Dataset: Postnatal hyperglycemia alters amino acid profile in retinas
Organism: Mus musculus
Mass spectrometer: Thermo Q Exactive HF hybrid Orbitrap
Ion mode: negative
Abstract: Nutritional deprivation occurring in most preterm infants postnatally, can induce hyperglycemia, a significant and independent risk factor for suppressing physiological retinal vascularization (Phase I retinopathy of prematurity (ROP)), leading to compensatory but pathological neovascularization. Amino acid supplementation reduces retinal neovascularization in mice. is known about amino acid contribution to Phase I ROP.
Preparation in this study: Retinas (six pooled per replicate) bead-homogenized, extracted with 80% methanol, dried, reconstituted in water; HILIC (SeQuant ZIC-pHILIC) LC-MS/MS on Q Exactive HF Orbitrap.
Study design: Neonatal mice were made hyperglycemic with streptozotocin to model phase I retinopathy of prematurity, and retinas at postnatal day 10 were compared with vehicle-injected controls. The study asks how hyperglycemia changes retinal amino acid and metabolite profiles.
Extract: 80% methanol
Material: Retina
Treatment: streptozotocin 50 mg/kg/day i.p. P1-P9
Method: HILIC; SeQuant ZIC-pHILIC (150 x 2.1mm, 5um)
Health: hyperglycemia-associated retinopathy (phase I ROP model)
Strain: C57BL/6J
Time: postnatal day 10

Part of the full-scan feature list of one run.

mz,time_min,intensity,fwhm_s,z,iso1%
314.8995,24.53,5.5e4,41,-,-
146.9785,24.53,5.4e4,34,-,-
844.7206,24.53,3.5e4,17,-,-
158.9429,24.53,3.3e4,25,-,-
838.0568,24.53,3.1e4,15,-,-
767.4137,24.53,2.8e4,23,-,-
908.7060,24.53,2.8e4,36,-,-
873.3789,24.53,2.6e4,7,-,-
515.8502,24.53,2.6e4,38,-,-
336.9001,24.53,2.2e4,15,-,-
295.4048,24.53,2.0e4,24,-,-
91.0055,24.53,1.9e4,20,-,-
760.7529,24.53,1.9e4,24,-,-
196.9346,24.53,1.8e4,28,-,-
202.9516,24.55,9.3e4,20,-,-
200.9564,24.55,5.0e4,27,-,-
802.7377,24.55,3.6e4,9,-,-
162.9957,24.58,7.6e4,16,-,-
164.9632,24.58,7.3e4,24,-,-
122.9907,24.58,4.2e4,19,-,-
92.0242,24.58,3.8e4,69,-,-
166.9948,24.58,3.8e4,19,-,-
100.0004,24.60,9.4e4,25,-,-
163.9623,24.60,8.0e4,21,-,-
162.9214,24.60,8.0e4,12,-,-
228.8691,24.60,3.8e4,18,-,-
897.7037,24.60,2.8e4,27,-,-
296.9073,24.60,2.6e4,20,-,-
568.8327,24.60,2.4e4,41,-,-
101.0230,24.60,2.2e4,8,-,-
100.9657,24.62,1.6e5,10,-,-
484.8502,24.62,1.3e5,42,1,7
348.3871,24.62,4.9e4,38,-,-
144.9425,24.62,4.3e4,22,-,-
122.9418,24.62,4.2e4,22,-,-
368.3834,24.62,3.9e4,38,-,-
188.8910,24.62,3.9e4,18,-,-
335.8992,24.62,3.8e4,22,-,-
166.9169,24.62,3.8e4,20,-,-
166.9961,24.62,3.1e4,21,-,-
860.0472,24.62,3.0e4,23,-,-
546.8503,24.62,2.6e4,17,-,-
184.9212,24.62,2.5e4,21,-,-
696.7708,24.62,2.4e4,16,-,-
79.9975,24.62,1.8e4,20,-,-
462.8682,24.64,4.4e4,23,-,-
420.8768,24.64,3.1e4,27,-,-
158.9334,24.64,2.7e4,27,-,-
222.8563,24.64,2.0e4,25,-,-
557.8418,24.64,1.9e4,6,-,-
93.0177,24.66,5.3e4,30,-,-
526.8282,24.66,3.1e4,37,-,-
84.9895,24.66,2.1e4,33,-,-
185.0134,24.66,2.0e4,22,-,-
686.2768,24.66,1.8e4,25,-,-
100.9661,24.68,1.4e5,7,-,-
266.9287,24.68,2.1e4,22,-,-
134.9844,24.71,2.9e4,40,-,-
368.8837,24.71,2.4e4,44,-,-
621.8140,24.71,2.1e4,13,-,-
504.8596,24.71,1.9e4,30,-,-
114.9351,24.77,4.7e4,132,-,-
620.7832,24.77,3.0e4,11,-,-
91.0388,24.77,2.9e4,40,-,-
673.7660,24.77,1.9e4,9,-,-
408.8544,24.79,8.5e4,13,1,9
840.6997,24.79,2.6e4,10,-,-
726.7486,24.79,1.8e4,13,-,-
946.6650,24.79,1.7e4,10,-,-
94.9964,24.82,1.9e4,16,-,-
355.8723,24.84,9.0e4,11,1,12
375.8686,24.84,6.7e4,10,-,-
734.7358,24.84,2.0e4,10,-,-
416.8415,24.86,1.6e5,10,-,-
628.7706,24.86,4.4e4,11,-,-
456.8343,24.86,4.4e4,10,-,-
522.8061,24.86,4.0e4,11,-,-
500.8246,24.86,3.6e4,10,-,-
562.7988,24.86,2.5e4,10,-,-
383.8556,24.86,2.5e4,9,-,-
310.8772,24.89,1.5e5,13,-,-
350.8698,24.89,1.0e5,11,-,-
363.8594,24.89,4.9e4,7,-,-
424.8284,24.89,3.8e4,7,1,18
372.8777,24.89,2.7e4,11,-,-
644.7447,24.89,2.5e4,7,-,-
432.8152,24.91,8.7e4,9,-,-
288.8952,24.91,4.1e4,14,-,-
371.8462,24.91,3.2e4,6,-,-
266.9133,24.91,2.8e4,17,-,-
538.7801,24.91,2.7e4,10,-,-
516.7981,24.91,2.3e4,9,-,-
472.8081,24.91,2.0e4,9,-,-
660.7192,24.91,1.7e4,6,-,-
178.9330,24.94,1.6e5,16,-,-
326.8510,24.94,9.3e4,10,-,-
96.9762,24.94,5.6e4,37,-,-
366.8437,24.94,5.5e4,9,-,-
440.8026,24.94,2.6e4,6,-,-
554.7540,24.94,2.5e4,9,-,-
379.8334,24.94,1.9e4,6,-,-
532.7721,24.94,1.8e4,7,-,-
448.7894,24.96,5.6e4,7,-,-
156.9509,24.96,4.7e4,37,-,-
388.8519,24.96,2.1e4,10,-,-
260.8793,24.98,1.6e5,12,1,3
200.9409,24.98,1.6e5,29,1,3
342.8250,24.98,8.4e4,12,-,-
304.8691,24.98,5.1e4,12,-,-
244.9311,24.98,4.4e4,33,-,-
382.8177,24.98,4.3e4,9,-,-
464.7634,24.98,3.5e4,7,-,-
140.9384,24.98,3.1e4,33,-,-
548.7461,24.98,1.8e4,7,-,-
93.0177,25.01,5.0e4,7,-,-
184.9284,25.01,4.3e4,42,-,-
404.8255,25.01,3.4e4,12,-,-
398.7915,25.01,3.0e4,11,-,-
480.7374,25.01,2.9e4,10,-,-
100.9665,25.01,1.8e4,11,-,-
160.9107,25.08,4.5e4,7,-,-
125.8991,25.12,4.1e4,409,-,-
139.9453,25.15,2.0e4,13,-,-
96.9763,25.19,5.9e4,9,-,-
222.8572,25.19,1.9e4,14,-,-
93.0177,25.22,5.0e4,10,-,-
161.9562,25.22,3.9e4,45,-,-
160.9109,25.27,1.3e5,18,-,-
139.9441,25.27,9.6e4,18,-,-
382.8436,25.27,6.7e4,35,-,-
95.9672,25.27,4.6e4,22,-,-
322.8412,25.27,4.5e4,37,-,-
154.8792,25.27,2.4e4,19,-,-
72.9571,25.27,2.1e4,36,-,-
98.9473,25.27,1.8e4,7,-,-
117.0036,25.27,1.8e4,33,-,-
282.8872,25.29,1.0e5,42,-,-
96.9762,25.29,5.9e4,29,-,-
196.9249,25.29,2.2e4,38,-,-
160.9860,25.32,1.1e5,11,-,-
106.0399,25.32,3.7e4,10,-,-
100.9634,25.32,3.1e4,33,-,-
575.6859,25.32,2.0e4,22,-,-
587.7074,25.32,1.9e4,15,-,-
242.8944,25.34,1.4e5,26,-,-
278.8513,25.34,7.0e4,33,-,-
437.7771,25.34,5.2e4,22,-,-
91.0387,25.34,4.0e4,25,-,-
650.5978,25.34,3.1e4,19,-,-
738.6414,25.34,2.4e4,23,-,-
123.9794,25.34,2.1e4,29,-,-
750.5542,25.34,2.1e4,16,-,-
384.8416,25.34,1.9e4,31,-,-
238.7917,25.34,1.8e4,15,-,-
455.7515,25.34,1.8e4,25,-,-
270.8483,25.34,1.7e4,15,-,-
598.7307,25.36,1.4e5,19,-,-
179.9286,25.36,1.3e5,25,-,-
414.7655,25.36,5.4e4,33,-,-
117.9536,25.36,3.8e4,61,-,-
614.6405,25.36,3.6e4,19,-,-
540.7262,25.36,2.8e4,14,-,-
161.9435,25.36,2.7e4,27,-,-
72.9798,25.36,2.4e4,22,-,-
525.7068,25.36,2.4e4,30,-,-
482.8000,25.36,2.2e4,24,-,-
416.7635,25.36,2.0e4,22,-,-
190.8815,25.36,1.8e4,33,-,-
800.6418,25.36,1.7e4,26,-,-
336.9301,25.36,1.7e4,20,-,-
420.7994,25.38,1.2e5,29,-,-
432.7373,25.38,1.2e5,18,-,-
612.6422,25.38,7.4e4,19,-,-
262.9092,25.38,4.0e4,24,-,-
222.8636,25.38,3.5e4,13,-,-
240.8626,25.38,3.3e4,24,-,-
232.9045,25.38,2.9e4,33,-,-
134.9690,25.38,2.9e4,29,-,-
568.6512,25.38,2.6e4,8,-,-
98.9474,25.38,2.5e4,8,-,-
478.7256,25.38,2.4e4,13,-,-
812.5549,25.38,2.3e4,8,-,-
134.9244,25.38,1.9e4,22,-,-
238.9260,25.38,1.9e4,20,-,-
605.6862,25.38,1.8e4,22,-,-
522.7539,25.38,1.8e4,18,-,-
506.7286,25.38,1.7e4,18,-,-
358.7991,25.40,1.7e5,31,-,-
636.6866,25.40,1.4e5,21,1,20
172.9249,25.40,1.2e5,26,-,-
74.9666,25.40,1.1e5,36,-,-
340.8132,25.40,1.1e5,19,-,-
514.6832,25.40,9.5e4,18,-,-
115.9744,25.40,7.6e4,29,-,-
674.6426,25.40,7.0e4,22,1,25
138.9903,25.40,6.5e4,26,-,-
600.7285,25.40,6.3e4,19,-,-
698.6870,25.40,5.9e4,21,-,-
93.0177,25.40,5.3e4,11,-,-
378.7693,25.40,4.6e4,22,-,-
422.7975,25.40,4.6e4,19,-,-
460.8181,25.40,4.5e4,21,-,-
496.7115,25.40,4.2e4,33,-,-
458.7555,25.40,3.9e4,33,-,-
140.9714,25.40,3.7e4,22,-,-
486.7517,25.40,3.0e4,20,-,-
700.6851,25.40,3.0e4,12,-,-
467.7736,25.40,2.8e4,9,-,-
714.5973,25.40,2.5e4,19,-,-
280.8503,25.40,2.3e4,15,-,-
517.7520,25.40,2.2e4,10,-,-
836.5990,25.40,2.1e4,19,-,-
182.9094,25.40,2.1e4,26,-,-
340.8192,25.40,2.0e4,22,-,-
505.7296,25.40,2.0e4,26,-,-
516.6812,25.40,2.0e4,20,-,-
370.8046,25.40,1.8e4,22,-,-
174.9230,25.40,1.8e4,17,-,-
315.8431,25.40,1.8e4,20,-,-
555.7078,25.40,1.7e4,29,-,-
353.5436,25.40,1.7e4,28,-,-
236.7940,25.42,8.5e4,19,-,-
198.8531,25.42,6.6e4,20,-,-
194.9070,25.42,6.5e4,40,-,-
520.7563,25.42,5.0e4,32,-,-
576.6843,25.42,5.0e4,16,-,-
202.9006,25.42,4.7e4,27,-,-
736.6430,25.42,4.4e4,21,1,29
524.7075,25.42,4.3e4,9,-,-
92.0242,25.42,4.2e4,56,-,-
712.5986,25.42,4.2e4,18,-,-
194.9484,25.42,3.2e4,47,-,-
144.9533,25.42,2.9e4,29,-,-
487.7509,25.42,2.8e4,19,-,-
606.6849,25.42,2.7e4,15,1,56
354.8276,25.42,2.3e4,18,-,-
150.9459,25.42,2.0e4,24,-,-
276.8945,25.42,1.9e4,30,-,-
656.6640,25.42,1.9e4,32,1,62
434.7356,25.42,1.9e4,19,-,-
159.9642,25.44,8.0e4,29,-,-
212.8791,25.44,3.6e4,27,-,-
201.9058,25.44,2.9e4,25,-,-
652.5960,25.44,1.9e4,24,-,-
135.0301,25.44,1.9e4,35,-,-
774.5987,25.44,1.8e4,24,-,-
133.8863,25.44,1.7e4,19,-,-
236.9270,25.46,8.7e4,10,-,-
638.6847,25.46,7.4e4,18,-,-
96.9878,25.46,7.1e4,36,-,-
261.9086,25.46,7.1e4,28,-,-
198.9551,25.46,6.8e4,11,-,-
574.6862,25.46,6.7e4,22,-,-
402.8136,25.46,4.1e4,16,-,-
134.9148,25.46,3.1e4,51,-,-
798.6439,25.46,2.8e4,15,-,-
620.7123,25.46,2.4e4,20,-,-
194.9359,25.46,2.3e4,26,-,-
272.8373,25.46,2.2e4,22,-,-
98.9474,25.46,2.2e4,9,-,-
301.8626,25.46,2.1e4,24,-,-
120.0038,25.46,2.0e4,26,-,-
556.7065,25.46,1.9e4,16,-,-
596.6680,25.46,1.8e4,32,-,-
160.9854,25.49,1.3e5,9,-,-
140.0046,25.49,1.0e5,22,-,-
254.8624,25.49,7.0e4,34,-,-
96.0016,25.49,4.7e4,14,-,-
293.8307,25.49,4.5e4,21,-,-
202.9066,25.49,2.4e4,17,-,-
706.6422,25.49,1.8e4,19,-,-
116.9358,25.51,1.7e5,9,-,-
160.9114,25.51,1.2e5,20,-,-
139.9450,25.51,8.2e4,15,-,-
183.9644,25.51,5.4e4,45,-,-
95.9676,25.51,4.2e4,27,-,-
120.9986,25.51,3.5e4,26,-,-
302.8574,25.51,3.1e4,24,-,-
222.8604,25.51,3.0e4,21,-,-
154.8797,25.51,2.1e4,20,-,-
197.9203,25.51,2.0e4,21,-,-
244.8927,25.51,1.9e4,16,-,-
172.9160,25.57,1.1e5,51,-,-
160.9842,25.57,1.0e5,6,-,-
140.0035,25.57,7.3e4,7,-,-
198.9559,25.59,4.4e4,8,-,-
190.8909,25.59,1.8e4,36,-,-
106.0398,25.65,2.2e4,14,-,-
116.9806,25.70,1.1e5,12,-,-
139.9443,25.70,5.1e4,8,-,-
93.0177,25.70,5.0e4,9,-,-
91.0050,25.74,2.5e4,53,-,-
94.9625,25.74,2.3e4,87,-,-
93.0177,25.88,5.3e4,11,-,-
116.9361,25.90,3.3e4,14,-,-
160.9122,25.90,2.0e4,12,-,-
96.9762,25.97,7.1e4,32,-,-
398.7917,25.97,2.5e4,17,-,-
404.8257,25.97,2.4e4,22,-,-
94.9960,25.99,2.4e4,18,-,-
480.7376,25.99,2.3e4,14,-,-
342.8251,26.04,6.2e4,19,-,-
464.7637,26.04,2.6e4,12,-,-
92.0243,26.06,2.9e4,6,-,-
260.8794,26.08,1.1e5,25,-,-
304.8693,26.08,3.2e4,25,-,-
382.8179,26.08,3.2e4,17,-,-
93.0177,26.11,5.2e4,14,-,-
448.7897,26.13,2.4e4,19,-,-
326.8512,26.20,6.3e4,28,-,-
366.8437,26.20,3.4e4,30,-,-
106.0399,26.20,2.4e4,14,-,-
94.9957,26.20,2.2e4,8,-,-
91.0362,26.20,1.8e4,8,-,-
178.9331,26.22,6.6e4,44,-,-
238.8883,26.24,3.9e4,54,-,-
432.8156,26.24,2.6e4,37,-,-
288.8954,26.24,2.3e4,57,-,-
91.0054,26.24,2.1e4,44,-,-
94.9628,26.27,2.5e4,33,-,-
94.9964,26.29,2.2e4,17,-,-
244.9053,26.31,1.1e5,59,-,-
91.0388,26.31,2.6e4,60,-,-
96.9762,26.41,6.9e4,19,-,-
344.8530,26.41,2.9e4,59,-,-
94.9631,26.41,2.4e4,14,-,-
278.8811,26.41,2.2e4,57,-,-
310.8774,26.45,7.0e4,68,-,-
96.9589,26.47,1.3e5,30,-,-
350.8699,26.47,4.2e4,65,-,-
114.9352,26.47,3.7e4,17,-,-
92.0242,26.47,3.5e4,39,-,-
416.8418,26.47,3.1e4,62,-,-
93.0177,26.52,5.0e4,11,-,-
94.9960,26.52,2.4e4,8,-,-
114.9352,26.61,3.8e4,8,-,-
94.9625,26.61,2.2e4,10,-,-
91.0050,26.61,2.0e4,10,-,-
94.9964,26.68,2.3e4,11,-,-
93.0177,26.70,5.2e4,18,-,-
194.9514,26.70,2.5e4,36,-,-
91.0364,26.73,2.0e4,6,-,-
94.9630,26.80,2.4e4,18,-,-
154.9463,26.84,3.3e4,66,-,-
91.0364,26.84,2.0e4,21,-,-
94.9960,26.86,2.3e4,21,-,-
114.9352,27.00,3.6e4,28,-,-
91.0388,27.14,2.6e4,21,-,-
93.0177,27.19,5.1e4,18,-,-
94.9962,27.30,2.3e4,18,-,-
93.0177,27.33,5.3e4,10,-,-
114.9351,27.33,4.0e4,86,-,-
154.9463,27.40,3.5e4,22,-,-
91.0388,27.42,2.6e4,11,-,-
94.9959,27.49,2.3e4,19,-,-
93.0177,27.60,5.4e4,15,-,-
93.0177,27.76,5.7e4,8,-,-
92.0242,27.79,3.7e4,73,-,-
94.9964,27.81,2.3e4,10,-,-
94.9630,27.81,2.2e4,11,-,-
93.0177,27.83,5.4e4,7,-,-
106.0399,27.97,3.2e4,7,-,-
91.0050,27.97,2.1e4,32,-,-
93.0177,27.99,5.1e4,8,-,-
96.9762,28.02,6.8e4,44,-,-
91.0364,28.04,2.1e4,35,-,-
94.9959,28.06,2.2e4,32,-,-
93.0177,28.13,5.8e4,7,-,-
93.0177,28.20,5.7e4,11,-,-
91.0054,28.20,2.1e4,6,-,-
92.0242,28.29,3.2e4,47,-,-
93.0177,28.39,5.1e4,11,-,-
94.9630,28.39,2.2e4,11,-,-
91.0054,28.39,1.9e4,11,-,-
94.9958,28.62,2.1e4,25,-,-
91.0362,28.80,2.0e4,25,-,-
92.0242,28.91,3.4e4,21,-,-
93.0177,28.94,5.7e4,26,-,-
94.9629,29.01,2.4e4,14,-,-
93.0177,29.10,5.7e4,17,-,-
114.9352,29.10,3.0e4,52,-,-
94.9961,29.10,2.3e4,44,-,-
91.0388,29.12,2.8e4,64,-,-
92.0242,29.19,3.4e4,17,-,-
91.0049,29.19,2.1e4,10,-,-
96.9762,29.28,6.7e4,54,-,-
91.0365,29.30,2.1e4,44,-,-
93.0177,29.37,5.5e4,10,-,-
114.9358,29.40,2.6e4,39,-,-
91.0387,29.42,2.8e4,8,-,-
94.9631,29.72,2.4e4,29,-,-
91.0388,29.77,2.9e4,25,-,-
